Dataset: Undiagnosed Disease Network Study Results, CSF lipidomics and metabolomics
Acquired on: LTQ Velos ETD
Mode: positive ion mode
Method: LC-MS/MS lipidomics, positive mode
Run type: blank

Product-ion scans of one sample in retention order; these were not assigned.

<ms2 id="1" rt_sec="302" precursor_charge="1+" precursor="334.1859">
<masses>97.036 99.111 101.120 109.053 111.001 113.122 115.118 149.081 155.102 157.082 167.129 169.134 171.180 204.134 275.166 299.152 316.188 317.172</masses>
<heights>46 23 38 16 24 32 31 21 12 16 18 37 33 17 12 18 31 100</heights>
</ms2>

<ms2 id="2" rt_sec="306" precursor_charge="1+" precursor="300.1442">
<masses>182.043 195.179 200.069 209.930 215.040 237.120 240.090 242.107 246.116 252.117 254.276 255.187 258.249 264.291 265.090 282.131 283.098 283.744</masses>
<heights>4 4 4 4 4 5 18 7 4 4 10 7 3 5 9 39 100 4</heights>
</ms2>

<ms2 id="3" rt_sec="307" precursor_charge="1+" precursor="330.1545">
<masses>130.107 145.006 169.139 186.045 207.220 253.132 255.107 256.265 267.227 268.287 271.211 272.223 285.184 295.235 298.153 312.255 313.154 314.066</masses>
<heights>6 8 5 17 15 15 7 11 6 12 8 7 7 31 16 51 100 8</heights>
</ms2>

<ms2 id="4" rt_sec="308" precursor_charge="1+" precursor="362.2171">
<masses>97.112 99.027 101.055 111.006 113.066 123.050 141.136 157.090 181.088 260.006 285.164 299.200 301.944 303.090 318.085 327.171 344.144 345.203</masses>
<heights>9 12 9 5 8 7 5 10 5 5 12 6 9 10 7 14 20 100</heights>
</ms2>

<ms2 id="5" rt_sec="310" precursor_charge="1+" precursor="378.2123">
<masses>95.009 97.065 99.044 101.059 106.103 115.075 115.891 126.116 136.912 141.091 171.975 227.947 262.049 268.968 301.157 323.376 348.073 360.211</masses>
<heights>45 86 100 56 47 64 47 62 44 50 45 55 80 51 44 45 74 47</heights>
</ms2>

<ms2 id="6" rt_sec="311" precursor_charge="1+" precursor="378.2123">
<masses>95.095 99.129 101.088 110.095 113.118 115.133 137.071 141.080 157.102 248.183 296.970 314.281 318.018 320.236 327.148 337.231 360.322 361.211</masses>
<heights>17 14 19 12 17 28 11 10 12 17 15 14 37 27 13 33 100 70</heights>
</ms2>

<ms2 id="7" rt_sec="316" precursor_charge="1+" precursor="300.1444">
<masses>168.205 212.241 215.191 223.116 237.203 240.241 241.224 242.150 254.197 255.190 256.198 258.217 258.929 259.936 265.272 282.200 283.122 283.929</masses>
<heights>4 4 3 3 3 6 6 4 9 2 3 4 5 2 10 48 100 2</heights>
</ms2>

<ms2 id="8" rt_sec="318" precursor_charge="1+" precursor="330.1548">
<masses>145.135 169.023 186.076 187.109 207.138 253.032 256.093 258.151 268.319 270.120 270.996 272.112 274.196 285.010 295.213 311.280 312.303 313.134</masses>
<heights>9 8 22 6 11 16 10 8 8 59 9 8 8 11 13 11 45 100</heights>
</ms2>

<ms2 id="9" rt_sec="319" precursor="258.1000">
<masses>183.113 186.059 198.046 199.107 200.003 201.132 212.250 213.223 223.137 226.195 240.167 241.158</masses>
<heights>3 4 6 3 6 2 4 8 13 2 28 100</heights>
</ms2>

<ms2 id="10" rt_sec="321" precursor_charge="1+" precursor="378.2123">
<masses>97.064 99.044 100.136 109.098 115.076 123.080 190.205 257.178 317.078 337.760</masses>
<heights>100 79 37 36 88 58 39 39 37 47</heights>
</ms2>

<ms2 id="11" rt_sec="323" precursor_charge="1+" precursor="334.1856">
<masses>97.010 98.993 100.969 109.095 112.991 115.132 123.049 141.110 149.058 155.139 157.136 167.011 169.090 171.183 274.176 299.136 316.211 317.120</masses>
<heights>38 15 41 29 29 25 15 13 29 17 14 16 25 51 13 24 50 100</heights>
</ms2>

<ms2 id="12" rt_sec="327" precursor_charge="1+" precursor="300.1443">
<masses>109.135 123.037 137.059 156.178 173.199 212.176 222.148 240.204 241.069 245.217 255.229 256.244 258.837 265.117 272.187 281.246 282.193 283.220</masses>
<heights>3 3 3 2 3 4 2 10 8 3 9 3 4 6 3 3 36 100</heights>
</ms2>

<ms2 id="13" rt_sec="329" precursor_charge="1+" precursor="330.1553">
<masses>130.149 169.218 186.089 187.135 207.203 209.132 253.138 267.250 268.323 270.303 272.125 274.216 285.302 286.193 295.181 311.229 312.219 313.148</masses>
<heights>6 7 17 6 9 5 13 6 9 48 9 8 11 9 18 13 34 100</heights>
</ms2>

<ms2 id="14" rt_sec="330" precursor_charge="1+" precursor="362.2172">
<masses>97.075 99.014 101.090 113.080 123.114 141.172 157.137 260.312 285.183 298.969 300.102 302.032 303.058 304.165 320.864 327.201 344.171 345.246</masses>
<heights>11 13 14 8 7 6 10 8 16 6 6 14 9 5 8 22 28 100</heights>
</ms2>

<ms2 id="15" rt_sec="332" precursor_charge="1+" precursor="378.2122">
<masses>97.064 99.044 102.914 113.059 123.080 141.090 165.817 172.872 246.995 261.043 262.048 304.930 322.323 360.113 371.826</masses>
<heights>89 97 39 71 56 58 42 40 51 78 90 48 44 100 47</heights>
</ms2>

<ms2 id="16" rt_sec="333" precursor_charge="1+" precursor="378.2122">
<masses>97.094 99.098 101.139 108.942 113.124 115.118 123.110 181.005 246.166 249.788 318.031 320.911 334.355 337.129 343.221 354.847 360.255 361.234</masses>
<heights>33 28 12 15 25 32 14 14 12 19 29 15 14 13 33 19 100 60</heights>
</ms2>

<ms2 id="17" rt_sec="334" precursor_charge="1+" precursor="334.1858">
<masses>99.072 101.106 109.138 111.146 113.147 115.077 131.049 149.065 157.026 167.096 169.132 171.147 187.135 204.207 274.990 299.139 316.178 317.174</masses>
<heights>26 30 30 12 24 32 9 32 12 16 15 52 10 10 10 21 41 100</heights>
</ms2>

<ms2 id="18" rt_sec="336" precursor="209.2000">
<masses>100.130 111.115 113.138 121.086 124.917 133.107 135.169 139.125 149.070 151.171 153.137 163.088 167.100 172.998 177.062 182.209 191.100</masses>
<heights>4 3 6 4 3 3 5 15 37 14 5 8 29 8 2 22 100</heights>
</ms2>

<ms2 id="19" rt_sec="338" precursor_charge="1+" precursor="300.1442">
<masses>168.121 190.153 198.240 199.191 200.171 212.138 214.925 238.106 239.948 241.145 254.170 255.126 256.957 259.109 264.137 265.229 282.169 283.136</masses>
<heights>4 3 4 4 4 4 3 3 6 8 7 3 3 6 11 4 37 100</heights>
</ms2>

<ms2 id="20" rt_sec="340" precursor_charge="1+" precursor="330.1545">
<masses>169.176 173.035 185.238 186.111 207.108 217.191 253.151 256.168 268.288 269.270 270.231 271.046 272.182 284.233 295.215 311.246 312.304 313.214</masses>
<heights>7 5 5 13 17 5 8 8 6 12 39 9 6 7 10 6 43 100</heights>
</ms2>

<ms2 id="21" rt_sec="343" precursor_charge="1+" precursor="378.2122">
<masses>97.112 99.089 101.057 109.062 111.029 113.131 115.076 123.151 141.037 293.038 318.119 319.037 320.263 336.312 337.401 343.122 360.254 361.056</masses>
<heights>18 26 16 9 9 14 12 15 24 14 25 10 10 10 13 29 100 52</heights>
</ms2>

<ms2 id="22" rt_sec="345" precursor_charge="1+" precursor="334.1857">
<masses>99.043 101.105 111.149 113.064 115.090 123.133 131.136 149.104 167.217 169.167 171.060 257.226 271.194 275.032 276.122 299.056 316.250 317.092</masses>
<heights>22 49 16 26 27 22 18 17 17 39 34 15 12 13 14 23 58 100</heights>
</ms2>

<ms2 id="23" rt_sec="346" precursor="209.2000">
<masses>109.090 113.018 121.078 133.151 148.989 151.139 152.191 153.134 163.093 165.127 167.081 181.169 191.116</masses>
<heights>3 6 3 3 56 11 3 7 5 3 39 7 100</heights>
</ms2>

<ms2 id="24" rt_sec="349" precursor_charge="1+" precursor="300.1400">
<masses>168.163 169.221 179.003 199.091 222.205 223.109 226.127 237.193 240.273 242.233 245.211 254.245 255.197 258.179 259.125 265.159 282.122 283.102</masses>
<heights>3 3 5 3 3 3 3 3 4 7 4 5 6 9 3 5 41 100</heights>
</ms2>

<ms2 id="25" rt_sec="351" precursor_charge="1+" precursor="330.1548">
<masses>130.063 169.125 186.116 187.050 207.190 214.171 253.204 256.234 258.175 267.149 268.209 270.207 271.175 272.125 284.864 295.200 312.081 313.133</masses>
<heights>7 11 10 5 8 4 16 8 5 6 14 70 6 5 6 13 38 100</heights>
</ms2>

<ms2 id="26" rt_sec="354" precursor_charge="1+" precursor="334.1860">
<masses>97.025 99.119 101.082 109.124 113.029 141.156 149.043 157.158 167.211 169.154 171.167 187.157 204.185 274.095 275.035 299.144 316.203 317.190</masses>
<heights>43 13 44 31 32 12 31 17 32 30 51 11 12 14 19 21 31 100</heights>
</ms2>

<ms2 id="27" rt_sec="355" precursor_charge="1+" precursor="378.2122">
<masses>97.061 99.060 101.123 109.015 113.130 115.140 141.133 157.154 248.037 277.985 318.178 319.027 332.970 337.214 343.252 355.002 360.025 361.119</masses>
<heights>21 24 22 11 13 17 22 14 16 12 29 11 15 20 13 15 100 84</heights>
</ms2>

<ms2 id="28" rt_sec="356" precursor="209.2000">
<masses>83.120 113.084 133.163 135.165 139.148 148.990 151.192 152.136 153.021 163.173 167.148 173.081 177.180 181.146 182.162 191.111</masses>
<heights>2 7 4 7 23 52 12 2 6 9 36 5 5 8 34 100</heights>
</ms2>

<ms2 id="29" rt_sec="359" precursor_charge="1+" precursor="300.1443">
<masses>145.154 149.129 168.089 186.171 189.055 197.222 200.153 237.170 240.235 241.128 254.237 254.971 259.046 265.286 268.278 272.262 282.069 283.144</masses>
<heights>3 3 11 3 4 3 4 4 9 9 9 3 5 4 3 6 46 100</heights>
</ms2>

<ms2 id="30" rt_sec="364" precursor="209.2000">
<masses>113.155 123.103 135.154 139.148 149.011 151.069 153.114 163.138 165.211 167.081 177.162 181.108 182.149 191.082</masses>
<heights>3 3 3 15 45 14 10 14 3 23 3 5 30 100</heights>
</ms2>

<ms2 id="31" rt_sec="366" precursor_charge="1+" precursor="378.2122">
<masses>97.130 98.993 113.069 115.047 123.116 246.282 248.079 290.240 293.075 319.248 322.258 336.058 337.133 342.316 343.212 346.311 360.154 361.176</masses>
<heights>27 26 18 26 18 13 38 12 12 11 12 11 17 11 34 11 100 89</heights>
</ms2>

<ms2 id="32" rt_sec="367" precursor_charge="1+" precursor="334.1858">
<masses>97.122 99.036 109.130 111.039 113.150 115.152 123.112 141.147 149.033 157.141 167.179 169.158 171.120 257.090 274.229 299.175 316.180 317.093</masses>
<heights>30 24 20 17 25 31 13 21 27 13 23 27 37 12 13 25 40 100</heights>
</ms2>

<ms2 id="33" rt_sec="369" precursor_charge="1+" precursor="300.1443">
<masses>159.131 168.078 171.103 199.036 212.184 225.184 226.258 235.970 240.068 242.152 253.316 254.226 258.283 264.175 265.125 274.710 282.156 283.177</masses>
<heights>5 4 4 8 12 6 6 4 10 5 3 11 5 15 6 5 57 100</heights>
</ms2>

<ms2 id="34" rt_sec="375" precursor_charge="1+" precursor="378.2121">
<masses>95.125 97.094 99.093 109.095 111.139 113.059 115.121 123.118 157.066 248.079 314.964 318.040 318.951 337.238 343.229 359.381 360.271 361.093</masses>
<heights>10 12 27 12 14 20 24 14 16 14 15 27 19 20 25 10 100 33</heights>
</ms2>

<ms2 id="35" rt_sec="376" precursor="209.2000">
<masses>95.111 113.092 121.068 135.076 137.178 139.111 147.074 149.050 151.164 163.207 165.199 166.166 167.035 173.215 177.180 191.065</masses>
<heights>2 3 3 6 3 17 2 55 7 5 2 2 35 4 4 100</heights>
</ms2>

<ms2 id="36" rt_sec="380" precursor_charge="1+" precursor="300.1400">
<masses>151.120 168.054 183.914 202.135 207.156 225.143 240.090 241.069 245.110 255.216 256.126 257.065 258.158 258.977 264.280 265.233 282.221 283.157</masses>
<heights>3 3 3 3 3 3 5 12 8 3 5 3 5 3 3 4 51 100</heights>
</ms2>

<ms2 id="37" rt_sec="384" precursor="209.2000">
<masses>100.115 107.134 135.046 139.148 149.082 151.051 153.122 163.090 165.183 167.175 177.154 182.173 191.103</masses>
<heights>7 2 2 25 67 9 7 5 4 38 5 31 100</heights>
</ms2>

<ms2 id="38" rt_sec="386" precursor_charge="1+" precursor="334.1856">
<masses>97.043 101.040 109.082 111.091 113.088 115.128 123.133 149.099 155.159 167.046 169.086 171.123 267.135 271.182 274.987 299.077 316.225 317.088</masses>
<heights>33 29 31 20 30 27 20 26 11 22 38 37 12 13 14 30 48 100</heights>
</ms2>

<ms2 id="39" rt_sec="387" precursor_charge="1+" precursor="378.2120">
<masses>97.057 99.031 113.101 115.127 123.113 141.150 157.105 248.197 302.291 316.266 318.195 320.298 321.138 332.123 337.268 343.221 360.395 361.189</masses>
<heights>37 41 40 26 37 37 16 28 15 22 24 20 17 15 20 48 100 79</heights>
</ms2>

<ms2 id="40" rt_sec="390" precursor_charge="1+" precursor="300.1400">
<masses>114.018 168.181 183.109 225.266 237.115 240.054 241.214 242.105 243.128 251.111 254.261 255.240 256.181 259.126 264.148 282.089 283.189 284.044</masses>
<heights>4 8 4 7 8 8 15 7 14 5 5 4 6 11 7 42 100 4</heights>
</ms2>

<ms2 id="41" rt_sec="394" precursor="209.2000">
<masses>113.061 125.161 149.020 151.160 153.144 163.124 166.145 167.095 173.200 177.195 181.168 182.195 191.071</masses>
<heights>4 2 66 12 9 9 3 38 4 5 4 26 100</heights>
</ms2>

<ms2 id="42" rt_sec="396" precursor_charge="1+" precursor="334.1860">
<masses>97.066 99.122 101.038 109.059 113.050 115.156 149.064 157.133 165.216 167.116 169.049 171.119 257.113 274.271 275.012 298.997 316.258 317.215</masses>
<heights>39 21 46 31 32 38 22 22 12 32 44 43 24 19 24 33 42 100</heights>
</ms2>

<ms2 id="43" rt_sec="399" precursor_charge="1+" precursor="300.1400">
<masses>129.098 147.056 199.158 212.168 225.157 237.186 239.993 241.227 243.153 244.131 246.203 254.206 255.980 272.162 277.098 280.724 282.205 283.137</masses>
<heights>2 2 6 8 7 4 11 11 3 3 2 10 4 4 5 2 56 100</heights>
</ms2>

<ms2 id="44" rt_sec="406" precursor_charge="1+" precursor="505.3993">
<masses>384.988 387.300 417.312 419.711 431.146 445.159 446.261 447.160 461.270 462.276 463.265 464.193 469.268 470.307 487.341 488.522 496.003 496.854</masses>
<heights>14 10 20 11 9 25 9 31 22 13 12 8 13 11 100 50 8 10</heights>
</ms2>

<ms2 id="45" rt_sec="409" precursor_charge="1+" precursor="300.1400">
<masses>124.995 169.205 170.017 174.990 194.083 226.230 234.231 240.263 240.990 242.148 243.164 254.259 258.147 268.267 272.128 282.067 283.210 298.174</masses>
<heights>4 3 3 6 3 5 3 5 4 5 5 14 5 4 5 40 100 3</heights>
</ms2>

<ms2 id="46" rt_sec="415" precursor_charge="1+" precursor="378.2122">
<masses>97.077 99.094 111.148 113.149 115.084 123.137 125.142 142.140 248.298 318.126 319.262 320.014 334.219 337.224 343.247 354.915 360.270 361.211</masses>
<heights>16 17 11 12 12 19 9 7 10 20 10 16 13 19 16 10 100 54</heights>
</ms2>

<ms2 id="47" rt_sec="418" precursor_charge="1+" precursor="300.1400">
<masses>123.167 124.111 129.107 168.172 169.098 200.133 219.113 240.190 241.205 242.272 254.303 256.066 259.865 264.072 265.164 270.194 282.163 283.227</masses>
<heights>5 4 3 4 5 6 8 15 8 5 4 4 4 5 7 5 54 100</heights>
</ms2>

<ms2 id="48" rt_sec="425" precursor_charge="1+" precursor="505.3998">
<masses>375.344 385.277 386.662 417.330 421.116 443.182 444.998 445.713 447.125 447.977 459.398 461.095 469.312 470.249 474.942 487.292 488.219 496.885</masses>
<heights>17 33 13 24 16 27 61 19 38 21 15 20 34 14 14 100 68 25</heights>
</ms2>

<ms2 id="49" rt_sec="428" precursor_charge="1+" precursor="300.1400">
<masses>141.160 163.125 200.035 207.137 212.195 226.248 240.113 241.050 242.210 243.145 253.976 255.126 258.236 259.076 265.234 268.274 282.072 283.097</masses>
<heights>4 3 5 3 5 4 18 3 5 4 10 6 4 6 9 4 39 100</heights>
</ms2>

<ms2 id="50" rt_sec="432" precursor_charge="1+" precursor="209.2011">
<masses>113.051 135.156 139.135 148.999 151.151 163.202 166.207 167.106 181.232 191.084</masses>
<heights>6 5 24 58 4 11 4 41 5 100</heights>
</ms2>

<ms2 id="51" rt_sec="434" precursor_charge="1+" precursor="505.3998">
<masses>375.394 401.115 417.276 419.975 421.102 431.234 443.350 445.092 446.124 447.094 449.276 461.232 469.121 470.201 477.413 487.294 488.296 489.178</masses>
<heights>10 11 18 13 15 18 9 49 21 42 10 12 16 9 9 100 54 9</heights>
</ms2>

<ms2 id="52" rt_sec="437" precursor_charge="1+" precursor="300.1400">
<masses>114.068 170.042 182.082 196.182 214.917 222.130 225.120 240.019 241.054 243.044 258.087 264.286 265.260 272.117 273.296 281.251 282.236 283.153</masses>
<heights>4 3 6 4 7 4 4 7 4 3 8 7 9 4 3 3 42 100</heights>
</ms2>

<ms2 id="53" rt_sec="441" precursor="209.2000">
<masses>100.117 109.148 113.139 135.105 139.143 149.105 151.149 153.196 163.120 167.045 173.179 177.106 181.135 182.216 191.057</masses>
<heights>8 3 3 6 23 52 6 6 4 37 5 3 5 37 100</heights>
</ms2>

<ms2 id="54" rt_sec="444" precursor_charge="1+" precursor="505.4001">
<masses>375.199 385.254 387.017 401.134 417.218 420.097 421.039 423.142 431.018 443.246 445.144 446.393 447.230 469.272 470.354 487.361 488.304 489.085</masses>
<heights>11 22 11 11 24 16 12 12 12 19 58 11 34 17 18 100 71 12</heights>
</ms2>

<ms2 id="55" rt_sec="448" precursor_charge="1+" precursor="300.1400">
<masses>100.104 109.087 168.138 185.087 212.261 228.273 240.171 241.083 242.096 243.130 245.045 254.141 258.212 264.239 265.167 269.914 282.035 283.188</masses>
<heights>4 5 9 4 4 5 8 8 5 5 4 10 10 4 14 7 52 100</heights>
</ms2>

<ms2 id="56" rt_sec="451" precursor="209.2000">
<masses>121.135 123.132 135.100 149.103 151.150 152.125 163.169 165.052 166.201 167.144 173.104 177.163 181.170 182.216 189.806 191.080</masses>
<heights>3 3 6 51 5 3 9 3 4 32 3 2 3 34 2 100</heights>
</ms2>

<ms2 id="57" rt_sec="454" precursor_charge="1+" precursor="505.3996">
<masses>372.998 375.301 385.259 401.215 421.047 431.191 443.315 445.272 445.985 447.077 447.769 459.326 461.114 469.269 487.313 488.248 489.276 497.125</masses>
<heights>12 10 14 9 12 8 13 32 12 37 14 9 14 19 100 55 12 12</heights>
</ms2>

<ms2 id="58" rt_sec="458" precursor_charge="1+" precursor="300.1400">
<masses>195.196 199.127 200.107 215.146 225.119 226.196 240.185 241.118 242.166 253.100 255.263 255.959 258.903 265.102 268.251 272.251 282.069 283.168</masses>
<heights>4 6 6 4 4 4 10 13 5 4 5 5 6 5 8 4 44 100</heights>
</ms2>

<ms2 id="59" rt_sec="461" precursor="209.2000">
<masses>100.059 111.120 121.113 123.053 135.075 139.111 149.008 151.082 153.058 163.145 165.216 167.061 173.137 177.133 181.086 191.080</masses>
<heights>11 2 4 4 6 22 81 11 16 7 4 44 2 3 8 100</heights>
</ms2>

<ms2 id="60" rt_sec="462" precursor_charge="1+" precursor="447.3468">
<masses>85.110 97.132 99.064 100.059 141.118 149.086 150.066 289.115 290.120 307.151 308.205 348.787 362.932 388.028 413.200 430.463 431.330 432.236</masses>
<heights>25 3 24 8 86 6 5 54 100 16 26 4 3 6 9 10 20 4</heights>
</ms2>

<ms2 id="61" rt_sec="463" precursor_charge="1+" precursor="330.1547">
<masses>169.128 186.060 187.158 207.189 245.001 253.192 254.219 256.182 258.053 268.236 269.229 270.223 271.033 272.120 273.129 295.136 312.042 313.219</masses>
<heights>10 30 12 28 10 14 9 9 8 23 9 68 10 10 7 14 42 100</heights>
</ms2>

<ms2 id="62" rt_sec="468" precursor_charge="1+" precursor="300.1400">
<masses>185.178 211.152 212.958 223.104 237.189 240.049 241.026 241.945 242.878 244.148 254.204 258.224 259.012 264.875 272.091 282.142 283.077 283.721</masses>
<heights>5 6 7 8 11 16 12 5 6 6 5 4 9 5 4 54 100 6</heights>
</ms2>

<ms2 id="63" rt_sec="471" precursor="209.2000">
<masses>68.988 113.108 123.105 133.109 135.149 139.085 149.004 151.154 152.093 153.191 163.175 165.096 167.024 177.190 181.220 182.195 191.022</masses>
<heights>2 6 2 3 4 27 74 9 4 9 8 2 41 5 6 31 100</heights>
</ms2>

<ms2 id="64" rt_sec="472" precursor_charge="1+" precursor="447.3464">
<masses>85.084 99.135 141.118 142.139 169.116 287.772 289.160 290.127 307.218 308.249 363.142 385.122 388.268 389.396 413.239 430.153 431.173 440.096</masses>
<heights>27 21 84 47 5 5 52 100 12 21 4 4 5 4 10 13 19 5</heights>
</ms2>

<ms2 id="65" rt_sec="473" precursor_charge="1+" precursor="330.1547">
<masses>130.077 169.109 186.135 207.147 245.247 248.745 253.162 256.249 265.188 267.224 269.319 270.251 271.110 272.125 294.256 295.119 312.310 313.150</masses>
<heights>4 14 14 24 3 5 11 13 3 9 20 53 6 23 16 18 58 100</heights>
</ms2>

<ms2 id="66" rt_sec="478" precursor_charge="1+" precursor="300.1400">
<masses>155.011 168.088 194.146 210.127 211.113 223.163 224.956 236.846 243.072 252.872 255.260 259.127 259.950 264.002 272.109 282.169 283.081 283.706</masses>
<heights>4 6 3 3 5 3 3 6 3 5 5 6 4 8 6 53 100 3</heights>
</ms2>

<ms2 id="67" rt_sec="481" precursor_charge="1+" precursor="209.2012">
<masses>109.147 121.125 139.109 149.093 151.194 153.133 166.117 167.093 177.186 181.129 191.088</masses>
<heights>4 4 24 50 8 9 6 37 3 11 100</heights>
</ms2>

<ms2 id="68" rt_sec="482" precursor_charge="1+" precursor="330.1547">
<masses>137.129 169.148 186.043 187.106 207.158 256.229 258.111 268.243 269.317 270.249 272.073 284.906 295.305 301.926 311.296 312.211 313.139 330.152</masses>
<heights>2 5 9 2 7 3 3 4 3 16 3 4 3 2 3 13 32 100</heights>
</ms2>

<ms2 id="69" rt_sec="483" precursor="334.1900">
<masses>97.056 99.047 101.113 109.096 111.081 113.068 115.110 123.157 149.128 157.169 167.173 169.051 171.127 274.099 275.043 299.064 316.259 317.203</masses>
<heights>30 27 57 22 22 35 50 19 23 21 23 40 43 30 31 18 36 100</heights>
</ms2>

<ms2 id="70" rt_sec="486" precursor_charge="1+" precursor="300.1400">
<masses>124.146 168.084 212.206 237.110 239.295 240.268 241.091 242.058 254.218 255.114 258.168 258.978 265.335 269.116 272.290 281.328 282.236 283.270</masses>
<heights>4 6 9 4 4 12 11 4 7 5 5 13 8 3 5 5 48 100</heights>
</ms2>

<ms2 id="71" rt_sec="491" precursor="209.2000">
<masses>111.055 125.075 135.074 149.024 149.908 151.167 153.157 167.046 173.217 181.097 182.185 191.112</masses>
<heights>3 4 3 59 2 10 6 55 4 7 28 100</heights>
</ms2>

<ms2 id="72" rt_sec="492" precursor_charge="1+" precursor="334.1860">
<masses>99.108 109.041 111.135 113.083 115.100 123.148 141.011 149.072 151.134 167.083 169.160 171.181 204.137 274.097 275.000 299.183 316.113 317.130</masses>
<heights>12 26 21 24 23 13 14 21 11 12 23 24 11 14 30 26 55 100</heights>
</ms2>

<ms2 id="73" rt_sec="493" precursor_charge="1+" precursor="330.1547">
<masses>169.116 186.040 207.137 238.302 253.050 255.223 267.269 268.260 270.193 271.008 272.182 273.041 284.181 285.175 288.139 295.258 312.109 313.132</masses>
<heights>7 10 15 6 16 7 5 18 40 8 16 4 7 7 5 11 43 100</heights>
</ms2>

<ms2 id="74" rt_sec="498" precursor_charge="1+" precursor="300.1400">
<masses>96.086 111.102 142.998 168.043 169.143 200.161 212.257 232.262 240.183 241.072 254.232 258.122 264.211 265.188 272.139 282.310 283.176 284.114</masses>
<heights>3 5 3 5 3 6 8 4 10 14 6 7 4 5 5 54 100 3</heights>
</ms2>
